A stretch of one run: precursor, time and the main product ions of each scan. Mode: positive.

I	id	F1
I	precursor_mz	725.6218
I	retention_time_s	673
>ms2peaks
> 135.0103	4
> 308.2887	4
> 319.1346	4
> 373.8525	4
> 374.3027	100
> 375.3069	38
> 430.7596	4
> 661.4619	4
> 664.2134	4
> 666.4213	4
$$$$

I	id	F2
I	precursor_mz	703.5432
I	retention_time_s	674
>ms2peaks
> 184.0733	100
> 217.1087	13
> 236.9186	12
> 262.9260	13
> 374.2909	13
> 399.2527	12
> 413.8694	15
> 595.9635	14
> 644.0138	18
> 645.0133	12
$$$$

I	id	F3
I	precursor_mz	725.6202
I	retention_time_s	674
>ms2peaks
> 134.9998	6
> 364.6857	5
> 374.3022	100
> 374.3929	6
> 375.3031	27
> 376.3036	15
> 378.8214	6
> 542.4466	7
> 587.0237	6
> 602.8433	6
$$$$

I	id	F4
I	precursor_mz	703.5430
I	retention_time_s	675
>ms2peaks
> 166.0656	7
> 184.0729	100
> 264.2636	7
> 273.1762	8
> 374.3000	6
> 537.8363	8
> 568.8482	8
> 644.0228	13
> 672.6930	8
> 703.5342	42
$$$$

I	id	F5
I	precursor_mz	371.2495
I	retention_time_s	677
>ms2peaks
> 101.0052	48
> 147.9267	42
> 292.9554	38
> 305.2179	44
> 310.1894	37
> 311.9547	37
> 317.9979	40
> 349.0021	39
> 354.9387	41
> 371.2478	100
$$$$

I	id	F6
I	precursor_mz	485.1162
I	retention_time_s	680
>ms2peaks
> 131.0803	11
> 132.9899	13
> 181.1583	10
> 248.9162	11
> 256.9930	11
> 260.9547	14
> 266.9882	14
> 285.9634	10
> 350.8933	11
> 485.1101	100
$$$$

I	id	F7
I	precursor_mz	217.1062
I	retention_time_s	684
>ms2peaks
> 130.9687	7
> 133.9302	8
> 134.0546	10
> 144.9236	8
> 162.0835	10
> 171.1041	8
> 174.9944	7
> 186.1205	9
> 204.9642	11
> 217.1048	100
$$$$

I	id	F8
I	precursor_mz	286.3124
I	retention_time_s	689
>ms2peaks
> 107.0832	14
> 121.0996	17
> 143.0847	13
> 147.0856	14
> 147.1206	18
> 169.1055	14
> 171.1120	15
> 175.1446	15
> 202.0175	15
> 286.3098	100
$$$$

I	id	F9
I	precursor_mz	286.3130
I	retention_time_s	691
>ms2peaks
> 111.1130	12
> 185.1255	12
> 190.1442	16
> 190.9822	12
> 192.1860	15
> 204.1417	15
> 212.0681	14
> 231.1704	12
> 265.9065	12
> 286.3117	100
$$$$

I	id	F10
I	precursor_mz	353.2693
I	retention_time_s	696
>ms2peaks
> 117.0753	10
> 147.0855	9
> 183.1378	9
> 203.1759	9
> 285.1743	10
> 313.2821	17
> 331.2993	12
> 335.2915	17
> 336.2942	13
> 353.2648	100
$$$$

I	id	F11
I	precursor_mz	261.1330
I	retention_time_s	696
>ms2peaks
> 101.9514	11
> 144.0863	9
> 163.1087	9
> 180.0457	9
> 194.9297	9
> 198.0038	10
> 203.1362	10
> 259.0889	20
> 259.2100	12
> 261.1303	100
$$$$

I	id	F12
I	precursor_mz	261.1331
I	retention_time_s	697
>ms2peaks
> 147.0783	12
> 156.0894	13
> 156.8886	14
> 184.8791	14
> 194.9353	10
> 203.1390	12
> 221.1151	17
> 259.1061	10
> 259.2026	10
> 261.1317	100
$$$$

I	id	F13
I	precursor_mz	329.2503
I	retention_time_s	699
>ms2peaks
> 105.0681	17
> 107.0849	19
> 117.0685	16
> 121.0993	16
> 129.0733	12
> 145.1005	22
> 147.1159	21
> 173.1303	19
> 215.1764	14
> 329.2483	100
$$$$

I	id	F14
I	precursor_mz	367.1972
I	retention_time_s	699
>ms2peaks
> 146.9987	18
> 191.0761	17
> 203.0342	16
> 249.0757	23
> 259.2472	18
> 281.1744	15
> 299.2049	17
> 309.2128	17
> 365.1379	26
> 367.1930	100
$$$$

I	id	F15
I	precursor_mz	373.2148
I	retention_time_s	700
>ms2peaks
> 91.0505	12
> 116.0676	12
> 178.9765	12
> 242.8862	13
> 288.0538	19
> 329.2573	12
> 340.0076	13
> 352.3338	13
> 355.3287	13
> 373.2107	100
$$$$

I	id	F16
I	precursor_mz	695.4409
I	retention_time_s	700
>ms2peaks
> 184.9468	13
> 234.9529	11
> 311.1326	13
> 352.2180	18
> 367.1930	100
> 367.3547	11
> 368.2062	29
> 389.2342	13
> 454.7780	13
> 654.5954	14
$$$$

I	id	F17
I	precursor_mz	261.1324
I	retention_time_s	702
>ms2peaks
> 145.0890	11
> 150.1205	11
> 171.0364	14
> 174.9918	12
> 194.9325	14
> 204.1473	16
> 218.9600	14
> 222.1817	15
> 259.2049	59
> 261.1289	100
$$$$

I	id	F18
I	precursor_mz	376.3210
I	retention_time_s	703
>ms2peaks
> 105.0676	8
> 135.0011	8
> 151.0217	7
> 181.1236	7
> 250.9638	7
> 288.1383	7
> 323.0253	7
> 331.2248	7
> 374.3061	11
> 376.3172	100
$$$$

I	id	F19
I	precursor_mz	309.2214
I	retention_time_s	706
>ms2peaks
> 93.0707	13
> 128.9495	12
> 154.0498	10
> 185.1309	13
> 226.9489	12
> 262.2132	8
> 265.1022	13
> 270.2827	15
> 307.2657	15
> 309.2179	100
$$$$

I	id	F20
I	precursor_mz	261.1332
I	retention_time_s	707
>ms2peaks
> 130.0706	10
> 144.9788	11
> 159.0347	7
> 199.1172	10
> 201.0766	9
> 203.1436	10
> 221.1476	8
> 222.1817	9
> 252.1032	16
> 261.1312	100
$$$$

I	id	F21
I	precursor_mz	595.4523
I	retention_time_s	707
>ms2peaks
> 180.1727	13
> 236.9338	19
> 309.2176	100
> 310.2211	22
> 327.2263	24
> 464.1458	13
> 485.9586	17
> 573.3569	18
> 574.0194	16
> 595.4516	13
$$$$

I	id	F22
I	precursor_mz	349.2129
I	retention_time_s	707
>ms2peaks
> 128.0336	11
> 259.1638	10
> 298.0734	11
> 309.2179	55
> 327.2284	13
> 328.2409	12
> 329.0117	11
> 339.0615	12
> 343.2019	12
> 349.2109	100
$$$$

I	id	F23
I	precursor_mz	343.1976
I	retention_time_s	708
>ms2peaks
> 107.0824	15
> 119.0800	15
> 135.0172	15
> 150.1083	20
> 164.0812	14
> 168.1080	14
> 176.0782	15
> 184.0682	15
> 237.0870	15
> 343.1965	100
$$$$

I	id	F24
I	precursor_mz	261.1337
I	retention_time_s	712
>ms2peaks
> 106.0756	10
> 129.0715	11
> 198.1243	10
> 204.0947	10
> 212.1521	12
> 221.1535	11
> 239.1692	11
> 259.1125	10
> 259.1862	10
> 261.1298	100
$$$$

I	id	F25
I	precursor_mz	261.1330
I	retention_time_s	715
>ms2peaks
> 191.0619	8
> 232.0881	13
> 245.2336	7
> 259.1671	12
> 259.2809	8
> 261.1293	100
$$$$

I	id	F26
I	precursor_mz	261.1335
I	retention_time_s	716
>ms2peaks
> 91.0523	9
> 185.9740	10
> 189.1657	7
> 203.1391	8
> 219.1072	7
> 235.8781	8
> 240.9298	8
> 257.0759	11
> 259.2471	14
> 261.1308	100
$$$$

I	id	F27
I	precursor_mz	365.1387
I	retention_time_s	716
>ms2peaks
> 151.1072	12
> 197.0472	16
> 221.9237	15
> 229.1835	14
> 280.0175	13
> 317.1963	13
> 337.2060	15
> 346.2080	18
> 347.3322	16
> 365.1376	100
$$$$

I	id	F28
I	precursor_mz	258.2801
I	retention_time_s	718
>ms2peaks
> 103.0799	30
> 121.0974	34
> 145.0243	33
> 171.1067	30
> 210.9277	32
> 213.1621	53
> 215.9256	29
> 217.1585	34
> 239.2339	36
> 258.2806	100
$$$$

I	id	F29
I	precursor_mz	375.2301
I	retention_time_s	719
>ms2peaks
> 95.0880	6
> 133.1024	5
> 227.0585	6
> 237.1668	6
> 315.2322	7
> 317.0227	7
> 333.8487	6
> 334.1724	6
> 358.2760	5
> 375.2256	100
$$$$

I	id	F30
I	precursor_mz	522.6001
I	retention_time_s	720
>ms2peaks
> 202.0514	15
> 271.3210	16
> 311.2959	16
> 320.1937	16
> 369.2048	21
> 406.1644	14
> 472.8170	13
> 480.2982	14
> 520.2410	14
> 522.5941	100
$$$$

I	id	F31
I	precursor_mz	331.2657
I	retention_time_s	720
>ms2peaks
> 147.1164	18
> 149.1289	16
> 157.0982	14
> 161.1294	20
> 177.1627	17
> 187.1499	19
> 189.1622	28
> 203.1799	18
> 221.1526	16
> 331.2647	100
$$$$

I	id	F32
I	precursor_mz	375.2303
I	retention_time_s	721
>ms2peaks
> 173.1355	9
> 262.9260	9
> 264.9177	9
> 276.2672	9
> 293.1462	10
> 326.8963	8
> 344.1930	11
> 369.3525	11
> 373.1975	12
> 375.2277	100
$$$$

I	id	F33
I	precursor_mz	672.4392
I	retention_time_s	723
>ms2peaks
> 135.1145	7
> 144.0745	7
> 221.1359	9
> 225.2568	7
> 314.8509	7
> 418.2131	7
> 579.3535	8
> 658.8238	8
> 669.9626	7
> 672.4370	100
$$$$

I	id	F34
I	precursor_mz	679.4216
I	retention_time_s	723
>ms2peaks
> 107.9678	11
> 140.1175	12
> 237.0504	12
> 283.0901	9
> 323.2043	9
> 359.1620	10
> 495.3988	16
> 605.7742	9
> 677.3939	11
> 679.4143	100
$$$$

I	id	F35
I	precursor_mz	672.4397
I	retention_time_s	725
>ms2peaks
> 135.0034	35
> 357.1695	9
> 375.2046	16
> 470.9193	10
> 490.8409	10
> 539.1991	13
> 669.9399	10
> 670.4379	14
> 670.4813	11
> 672.4310	100
$$$$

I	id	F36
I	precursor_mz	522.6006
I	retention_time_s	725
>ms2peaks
> 159.1102	10
> 270.3105	10
> 271.3276	11
> 369.2035	12
> 436.9945	13
> 469.2667	11
> 479.3002	10
> 479.3481	10
> 520.2698	10
> 522.5959	100
$$$$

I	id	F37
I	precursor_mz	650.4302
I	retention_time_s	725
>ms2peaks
> 177.1124	100
> 283.1704	81
> 313.3054	86
> 347.0605	77
> 424.8652	84
> 446.2834	92
> 538.3214	77
> 607.1807	81
> 625.8891	94
> 642.9572	81
$$$$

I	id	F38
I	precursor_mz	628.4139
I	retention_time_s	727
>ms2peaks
> 199.1202	11
> 278.1726	10
> 294.1831	10
> 329.2395	11
> 339.0215	11
> 367.2635	11
> 490.9292	10
> 527.8496	10
> 596.4595	11
> 628.4073	100
$$$$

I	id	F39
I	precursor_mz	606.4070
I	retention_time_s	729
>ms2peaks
> 150.1621	86
> 173.0832	100
> 184.0602	87
> 287.2574	86
> 314.8612	79
> 324.2068	90
> 351.3075	89
> 377.7841	86
> 475.8078	85
> 581.0600	96
$$$$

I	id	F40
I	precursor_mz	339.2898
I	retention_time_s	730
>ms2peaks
> 117.0689	12
> 135.0057	14
> 137.1345	11
> 231.0645	12
> 293.1189	10
> 301.1358	11
> 332.8748	12
> 337.1037	10
> 337.2238	13
> 339.2859	100
$$$$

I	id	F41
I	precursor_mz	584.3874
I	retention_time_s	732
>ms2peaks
> 201.1302	7
> 226.9455	6
> 231.1794	7
> 269.1910	6
> 299.1601	5
> 420.9114	5
> 505.4629	6
> 533.0239	6
> 581.9090	6
> 584.3812	100
$$$$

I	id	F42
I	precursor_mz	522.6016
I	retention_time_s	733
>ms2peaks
> 168.9345	8
> 252.8939	6
> 259.1672	9
> 306.1888	7
> 388.8575	6
> 430.8836	6
> 436.0547	6
> 462.1330	6
> 484.3457	6
> 522.5953	100
$$$$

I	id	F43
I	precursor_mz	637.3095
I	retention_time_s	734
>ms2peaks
> 141.0708	9
> 337.0243	60
> 338.0255	7
> 393.0855	46
> 394.0866	10
> 469.1203	9
> 525.1766	20
> 581.2415	39
> 582.2375	11
> 637.3034	100
$$$$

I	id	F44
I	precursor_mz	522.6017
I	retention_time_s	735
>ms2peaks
> 247.0885	7
> 270.3191	7
> 270.9819	8
> 315.9254	8
> 324.1388	7
> 390.8813	7
> 434.8878	7
> 454.8802	8
> 464.3520	7
> 522.5968	100
$$$$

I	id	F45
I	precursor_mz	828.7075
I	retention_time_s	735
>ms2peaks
> 149.0593	17
> 184.0744	100
> 189.1303	16
> 193.0838	21
> 230.1579	16
> 244.9782	16
> 439.3152	15
> 447.3309	16
> 638.3128	16
> 659.2841	21
$$$$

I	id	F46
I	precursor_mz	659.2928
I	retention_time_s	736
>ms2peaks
> 253.0523	2
> 286.9742	2
> 307.1717	2
> 371.1755	2
> 387.8928	3
> 391.1664	4
> 617.1778	2
> 621.2772	2
> 657.3586	2
> 659.2864	100
$$$$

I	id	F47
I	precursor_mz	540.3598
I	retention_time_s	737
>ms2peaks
> 200.9463	3
> 240.1153	3
> 253.2771	3
> 299.1723	3
> 318.8611	3
> 318.9109	3
> 336.9250	3
> 450.8441	3
> 537.8806	3
> 540.3552	100
$$$$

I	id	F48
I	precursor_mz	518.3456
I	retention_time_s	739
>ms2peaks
> 147.1146	5
> 221.1389	6
> 263.1295	5
> 286.8495	5
> 341.1795	6
> 364.2072	5
> 406.7826	5
> 471.8052	5
> 516.3899	12
> 518.3418	100
$$$$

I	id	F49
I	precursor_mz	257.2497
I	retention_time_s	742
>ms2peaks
> 125.1006	9
> 135.1167	10
> 145.1189	12
> 149.1298	12
> 173.1513	8
> 181.1557	14
> 202.1873	7
> 218.0981	9
> 233.2022	8
> 257.2469	100
$$$$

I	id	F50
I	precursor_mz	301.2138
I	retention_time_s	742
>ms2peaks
> 196.1544	13
> 239.2309	15
> 240.2342	13
> 241.2390	13
> 255.1428	15
> 257.2442	25
> 258.2506	20
> 275.2592	13
> 276.2644	15
> 301.2106	100
$$$$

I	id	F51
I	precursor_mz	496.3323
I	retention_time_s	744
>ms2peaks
> 301.2155	9
> 327.2384	11
> 340.1768	9
> 416.1442	9
> 417.2574	13
> 438.2936	11
> 449.2441	9
> 453.3451	10
> 493.9218	10
> 496.3282	100
$$$$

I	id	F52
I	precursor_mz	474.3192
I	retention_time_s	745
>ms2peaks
> 106.0737	4
> 134.9988	10
> 144.0769	5
> 200.9574	5
> 236.9279	5
> 250.1858	4
> 387.8536	6
> 455.1265	4
> 471.3538	7
> 474.3141	100
$$$$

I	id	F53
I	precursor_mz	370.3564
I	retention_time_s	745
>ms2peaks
> 109.0998	38
> 121.0997	74
> 147.1132	100
> 161.1313	69
> 162.1326	49
> 173.1288	39
> 215.1748	64
> 301.2182	60
> 309.2205	52
> 370.3613	92
$$$$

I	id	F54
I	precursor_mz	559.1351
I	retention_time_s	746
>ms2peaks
> 173.0780	8
> 220.8934	11
> 244.0042	9
> 271.0164	8
> 491.1365	9
> 541.1280	8
> 557.2554	9
> 557.3728	9
> 557.4104	11
> 559.1306	100
$$$$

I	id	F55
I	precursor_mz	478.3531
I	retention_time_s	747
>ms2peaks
> 191.0428	13
> 226.9507	10
> 293.2418	10
> 305.9069	12
> 347.1385	11
> 411.3512	11
> 475.3215	20
> 475.8102	15
> 476.3318	12
> 478.3499	100
$$$$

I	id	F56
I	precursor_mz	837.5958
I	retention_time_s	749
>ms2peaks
> 146.9837	9
> 158.9671	6
> 184.0754	10
> 651.5800	8
> 652.6009	18
> 751.1199	6
> 774.4798	6
> 828.4418	8
> 835.6636	11
> 837.5936	100
$$$$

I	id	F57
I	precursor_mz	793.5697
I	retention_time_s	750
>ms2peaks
> 127.1144	11
> 184.0705	26
> 270.9706	10
> 348.9392	9
> 408.9088	11
> 461.2652	12
> 658.8087	12
> 791.5499	10
> 792.0637	10
> 793.5640	100
$$$$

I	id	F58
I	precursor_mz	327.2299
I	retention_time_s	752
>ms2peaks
> 103.0739	11
> 139.1157	10
> 160.1134	10
> 284.3035	12
> 286.3138	15
> 287.2574	12
> 287.3114	10
> 310.1227	11
> 310.3085	10
> 327.2268	100
$$$$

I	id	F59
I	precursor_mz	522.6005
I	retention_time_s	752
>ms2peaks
> 135.0019	5
> 182.8930	4
> 222.0069	4
> 236.1780	4
> 269.1847	4
> 270.3141	7
> 327.2267	4
> 453.1585	4
> 479.3656	4
> 522.5945	100
$$$$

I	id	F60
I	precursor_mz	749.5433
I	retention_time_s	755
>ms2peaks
> 120.9661	12
> 174.9577	12
> 184.0721	26
> 185.0741	13
> 312.2465	12
> 409.2708	12
> 438.5142	12
> 523.8698	12
> 590.9118	11
> 749.5369	100
$$$$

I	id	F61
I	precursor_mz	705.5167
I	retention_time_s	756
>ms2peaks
> 184.0683	5
> 278.8899	5
> 313.9756	6
> 326.0620	5
> 339.2888	6
> 394.2624	8
> 399.1929	12
> 494.1886	5
> 531.7889	5
> 705.5088	100
$$$$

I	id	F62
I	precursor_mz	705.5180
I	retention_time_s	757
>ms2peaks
> 163.0581	6
> 184.0684	7
> 323.1909	6
> 347.1866	6
> 387.1641	7
> 394.3160	6
> 395.2812	6
> 564.5847	6
> 702.5848	6
> 705.5106	100
$$$$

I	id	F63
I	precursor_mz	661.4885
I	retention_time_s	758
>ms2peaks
> 184.8848	6
> 308.9639	6
> 332.2980	5
> 353.8901	6
> 438.2813	5
> 523.4695	6
> 559.1647	6
> 616.2973	6
> 617.1919	5
> 661.4866	100
$$$$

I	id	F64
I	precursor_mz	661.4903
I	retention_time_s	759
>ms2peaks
> 140.0516	8
> 158.9622	7
> 233.0778	7
> 291.1294	6
> 314.2158	7
> 332.2881	6
> 381.2971	7
> 521.3452	7
> 621.0544	6
> 661.4880	100
$$$$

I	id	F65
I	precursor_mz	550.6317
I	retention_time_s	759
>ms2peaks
> 135.0012	10
> 178.9234	11
> 184.8848	10
> 298.3674	10
> 381.3204	12
> 411.3758	10
> 528.2111	12
> 534.3856	13
> 536.4118	11
> 550.6269	100
$$$$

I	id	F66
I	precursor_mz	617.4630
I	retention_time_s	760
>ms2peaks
> 106.9425	7
> 200.9469	7
> 231.1826	6
> 245.9304	10
> 477.9975	10
> 502.8314	7
> 540.0074	20
> 557.1616	7
> 582.3658	7
> 617.4582	100
$$$$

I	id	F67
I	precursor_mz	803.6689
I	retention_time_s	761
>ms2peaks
> 158.9621	16
> 184.0729	100
> 185.0790	16
> 327.9444	11
> 437.8687	11
> 453.1755	10
> 583.8796	10
> 799.7105	15
> 801.6969	16
> 803.6624	18
$$$$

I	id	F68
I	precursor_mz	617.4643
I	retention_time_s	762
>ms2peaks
> 311.9371	11
> 393.9745	14
> 413.9655	15
> 415.9667	19
> 475.9881	16
> 477.9777	14
> 540.0110	16
> 551.2485	13
> 558.0198	14
> 617.4598	100
$$$$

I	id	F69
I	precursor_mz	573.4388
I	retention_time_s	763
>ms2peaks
> 150.1279	7
> 222.8943	7
> 226.9467	7
> 249.9402	9
> 288.1721	6
> 289.1189	6
> 315.0027	7
> 458.1329	7
> 507.3307	6
> 573.4315	100
$$$$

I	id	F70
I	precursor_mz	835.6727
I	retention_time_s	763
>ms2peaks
> 146.9812	19
> 184.0710	46
> 226.9536	25
> 612.6018	24
> 652.5994	54
> 653.6024	25
> 654.6070	48
> 777.5851	17
> 831.6849	28
> 835.6737	100
$$$$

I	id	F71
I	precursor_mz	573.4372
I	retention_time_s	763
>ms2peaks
> 88.0467	9
> 128.9586	9
> 226.9523	9
> 236.9217	9
> 288.9193	10
> 349.1845	8
> 435.2987	11
> 553.3577	9
> 554.0182	13
> 573.4302	100
$$$$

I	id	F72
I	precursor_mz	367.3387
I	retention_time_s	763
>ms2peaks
> 105.0676	14
> 114.0928	14
> 119.0823	26
> 145.0994	17
> 147.1146	14
> 173.1287	18
> 247.2386	14
> 249.2580	15
> 365.1304	19
> 367.3385	100
$$$$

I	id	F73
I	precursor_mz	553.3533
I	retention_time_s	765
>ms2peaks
> 217.9483	10
> 220.9318	11
> 281.2915	11
> 282.8859	10
> 336.9177	10
> 381.2970	11
> 415.8073	13
> 550.6273	93
> 551.6295	100
> 551.6881	11
$$$$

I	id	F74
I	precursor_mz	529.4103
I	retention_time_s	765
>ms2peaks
> 147.0784	11
> 198.9012	13
> 287.9561	11
> 395.8152	10
> 413.2910	11
> 489.3255	11
> 495.8405	11
> 503.8227	11
> 527.3788	11
> 529.4053	100
$$$$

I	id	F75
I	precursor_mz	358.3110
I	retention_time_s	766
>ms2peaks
> 161.1299	7
> 184.8821	5
> 315.2202	13
> 316.1838	12
> 341.3157	8
> 356.2896	21
> 356.3990	4
> 358.3075	100
$$$$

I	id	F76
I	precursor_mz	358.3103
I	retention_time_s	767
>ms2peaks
> 123.1186	10
> 163.0760	10
> 268.2616	9
> 289.2004	6
> 301.2225	10
> 356.2714	10
> 356.3315	10
> 358.3075	100
$$$$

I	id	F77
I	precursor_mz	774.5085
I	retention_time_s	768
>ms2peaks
> 135.0000	9
> 184.0748	12
> 259.9305	9
> 436.4001	10
> 475.9645	9
> 591.5753	12
> 742.9176	13
> 764.0202	11
> 772.0893	10
> 774.5026	100
$$$$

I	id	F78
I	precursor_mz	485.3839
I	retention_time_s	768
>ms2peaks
> 129.9846	11
> 226.9491	11
> 258.0345	16
> 352.9023	12
> 362.8641	11
> 419.8796	13
> 451.3304	12
> 483.3642	9
> 483.5274	9
> 485.3789	100
$$$$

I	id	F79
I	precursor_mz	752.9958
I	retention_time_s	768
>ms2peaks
> 184.0721	10
> 226.9568	9
> 279.9314	11
> 363.3116	9
> 419.2029	10
> 524.8683	9
> 591.5724	10
> 720.9612	10
> 749.6429	9
> 752.9905	100
$$$$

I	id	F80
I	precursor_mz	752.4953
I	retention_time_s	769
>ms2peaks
> 254.8889	6
> 507.2956	5
> 643.9929	6
> 709.3594	7
> 712.5271	5
> 727.3831	5
> 732.3942	6
> 738.4658	7
> 750.7008	6
> 752.4883	100
$$$$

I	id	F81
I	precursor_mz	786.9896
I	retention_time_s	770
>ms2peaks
> 150.1281	13
> 184.0722	100
> 185.0753	8
> 226.9517	10
> 331.2253	8
> 731.8341	9
> 752.4968	19
> 752.9946	15
> 753.4812	13
> 784.5792	12
$$$$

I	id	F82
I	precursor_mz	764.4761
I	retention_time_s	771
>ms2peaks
> 135.0059	19
> 184.0715	39
> 730.4766	97
> 730.9771	100
> 731.4805	53
> 731.9871	28
> 761.5818	25
> 762.4865	26
> 762.6263	25
> 764.4805	19
$$$$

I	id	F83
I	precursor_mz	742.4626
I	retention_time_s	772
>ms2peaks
> 184.0711	15
> 226.9567	11
> 242.9454	12
> 413.9062	12
> 453.9258	11
> 613.2476	12
> 708.4626	100
> 708.9602	83
> 709.4650	35
> 709.9768	19
$$$$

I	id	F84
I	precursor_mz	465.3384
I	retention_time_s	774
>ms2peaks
> 135.0058	14
> 233.2236	11
> 265.9618	13
> 300.8770	14
> 381.3241	12
> 399.8163	12
> 417.9242	16
> 435.2946	13
> 463.3238	12
> 465.3337	100
$$$$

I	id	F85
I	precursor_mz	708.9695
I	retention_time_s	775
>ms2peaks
> 184.0723	100
> 186.0738	22
> 200.9440	24
> 378.8988	20
> 540.8868	31
> 644.0169	28
> 664.9573	22
> 705.5767	34
> 706.5820	25
> 708.9622	66
$$$$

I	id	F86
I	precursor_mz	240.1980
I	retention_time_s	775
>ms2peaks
> 128.1068	12
> 180.1793	11
> 181.1583	20
> 189.9960	12
> 217.2524	13
> 222.1773	10
> 240.1948	100
$$$$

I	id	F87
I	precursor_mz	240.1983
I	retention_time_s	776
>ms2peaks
> 128.1433	8
> 152.1065	12
> 153.1662	8
> 180.1735	11
> 181.1619	20
> 184.8896	7
> 222.1882	11
> 238.1791	7
> 240.1972	100
$$$$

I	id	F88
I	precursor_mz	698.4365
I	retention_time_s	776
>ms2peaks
> 184.0741	40
> 202.9885	14
> 226.9521	11
> 447.9004	9
> 664.4461	70
> 664.9398	100
> 665.4459	21
> 665.9502	14
> 666.4499	14
> 698.4417	23
$$$$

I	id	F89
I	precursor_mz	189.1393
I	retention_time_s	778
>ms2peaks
> 134.0996	45
> 148.1099	11
> 148.9345	9
> 149.1229	38
> 150.1343	9
> 158.1017	9
> 159.0993	10
> 160.1125	14
> 172.1151	9
> 189.1416	100
$$$$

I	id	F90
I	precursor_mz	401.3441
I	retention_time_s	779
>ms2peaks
> 97.1027	7
> 149.1344	7
> 184.0789	13
> 200.1521	7
> 207.0525	7
> 225.1644	7
> 302.1703	7
> 381.2440	10
> 391.3434	9
> 401.3461	100
$$$$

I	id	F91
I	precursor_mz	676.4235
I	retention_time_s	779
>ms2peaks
> 122.1021	12
> 371.1884	14
> 373.2195	12
> 389.2124	12
> 620.4213	22
> 627.1981	13
> 642.4291	93
> 642.9308	100
> 643.4337	28
> 673.5549	12
$$$$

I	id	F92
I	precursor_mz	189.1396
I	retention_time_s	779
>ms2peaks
> 132.9505	10
> 134.0990	48
> 135.1014	16
> 146.0925	10
> 149.1222	45
> 150.1262	9
> 160.0955	12
> 170.0851	11
> 174.1315	9
> 189.1414	100
$$$$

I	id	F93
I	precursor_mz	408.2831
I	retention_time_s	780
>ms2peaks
> 109.0978	12
> 149.1309	12
> 184.0743	17
> 264.2682	16
> 319.2990	79
> 320.3005	19
> 336.3250	100
> 337.3265	22
> 369.2740	17
> 372.3010	22
$$$$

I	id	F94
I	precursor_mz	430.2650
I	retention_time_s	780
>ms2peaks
> 158.9608	11
> 226.9474	28
> 292.9077	12
> 311.2955	10
> 358.3083	100
> 359.3092	21
> 394.2819	25
> 396.2839	10
> 398.7107	10
> 428.7339	9
$$$$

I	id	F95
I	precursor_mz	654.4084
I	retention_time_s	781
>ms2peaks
> 158.9595	9
> 218.1157	15
> 226.9503	11
> 538.5706	9
> 598.3870	11
> 619.3438	9
> 620.4111	100
> 620.9090	84
> 621.4063	66
> 621.9186	19
$$$$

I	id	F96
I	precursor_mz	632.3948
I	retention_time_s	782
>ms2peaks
> 158.9620	6
> 226.9497	8
> 255.1364	5
> 575.4224	6
> 598.3975	100
> 598.8991	39
> 599.3996	20
> 599.9072	4
> 628.8958	5
> 630.3680	6
$$$$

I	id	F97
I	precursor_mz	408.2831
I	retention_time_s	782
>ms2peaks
> 105.0676	14
> 135.0002	22
> 184.0728	100
> 264.2673	41
> 266.2734	14
> 286.7213	16
> 320.3025	21
> 336.3250	47
> 337.3311	27
> 405.3026	14
$$$$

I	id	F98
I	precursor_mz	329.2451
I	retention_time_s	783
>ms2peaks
> 175.1526	12
> 239.1540	16
> 251.9359	10
> 268.2679	25
> 286.2867	18
> 289.2578	13
> 304.3026	15
> 327.2287	19
> 327.3507	12
> 329.2433	100
$$$$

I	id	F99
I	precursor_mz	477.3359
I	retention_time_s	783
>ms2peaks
> 205.0413	11
> 210.1828	11
> 270.9759	11
> 321.1931	12
> 349.2292	13
> 394.2527	14
> 408.3293	12
> 474.3870	18
> 475.3212	52
> 477.3314	100
$$$$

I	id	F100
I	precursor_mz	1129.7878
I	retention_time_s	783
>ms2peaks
> 159.9673	11
> 313.0419	9
> 388.1985	9
> 475.3001	10
> 489.4134	10
> 496.3546	11
> 576.8891	9
> 726.5612	10
> 1127.2322	11
> 1129.7778	100
$$$$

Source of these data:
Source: Actinomyces naeslundii
Acquired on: maXis
Medium: SHI medium
Time: 5 h
Material: bacterial culture extract
Dataset: Actinomyces naeslundi oral isolate
